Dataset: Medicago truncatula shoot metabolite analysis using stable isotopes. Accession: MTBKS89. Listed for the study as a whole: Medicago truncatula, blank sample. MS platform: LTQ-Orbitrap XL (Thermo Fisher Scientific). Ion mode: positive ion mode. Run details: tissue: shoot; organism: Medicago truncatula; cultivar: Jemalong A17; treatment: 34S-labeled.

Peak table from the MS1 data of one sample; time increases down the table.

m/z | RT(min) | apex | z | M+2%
159.121 | 9.82 | 5.7e5 | - | -
269.123 | 9.82 | 5.5e5 | - | -
291.105 | 9.82 | 3.8e5 | 1 | -
106.049 | 9.82 | 3.3e5 | - | -
133.032 | 9.82 | 3.1e5 | - | -
137.065 | 9.82 | 3.0e5 | - | -
356.119 | 9.82 | 2.6e5 | - | -
189.123 | 9.82 | 2.4e5 | - | -
288.108 | 9.82 | 2.1e5 | - | -
344.134 | 9.82 | 1.9e5 | - | -
188.092 | 9.82 | 1.9e5 | - | -
343.197 | 9.82 | 1.9e5 | 1 | -
303.203 | 9.82 | 1.7e5 | - | -
151.061 | 9.82 | 1.7e5 | - | -
291.130 | 9.82 | 1.6e5 | - | -
177.039 | 9.82 | 1.4e5 | - | -
231.097 | 9.82 | 1.2e5 | - | -
332.069 | 9.82 | 1.2e5 | - | -
339.092 | 9.82 | 1.2e5 | - | -
151.058 | 9.82 | 1.1e5 | - | -
180.099 | 9.82 | 1.0e5 | - | -
361.074 | 9.82 | 9.7e4 | - | -
664.116 | 9.84 | 6.2e5 | - | -
316.160 | 9.84 | 6.1e5 | - | -
321.115 | 9.84 | 3.6e5 | - | -
299.134 | 9.84 | 2.9e5 | - | -
332.562 | 9.84 | 2.8e5 | - | -
135.065 | 9.84 | 2.6e5 | - | -
247.129 | 9.84 | 2.3e5 | - | -
275.053 | 9.84 | 2.1e5 | - | -
219.086 | 9.84 | 1.8e5 | 1 | -
240.070 | 9.84 | 1.7e5 | - | -
137.081 | 9.84 | 1.6e5 | - | -
242.073 | 9.84 | 1.5e5 | - | -
139.050 | 9.84 | 1.3e5 | - | -
175.108 | 9.84 | 1.3e5 | - | -
238.074 | 9.84 | 1.2e5 | - | -
159.124 | 9.84 | 1.1e5 | - | -
176.055 | 9.84 | 1.1e5 | - | -
117.055 | 9.84 | 9.8e4 | - | -
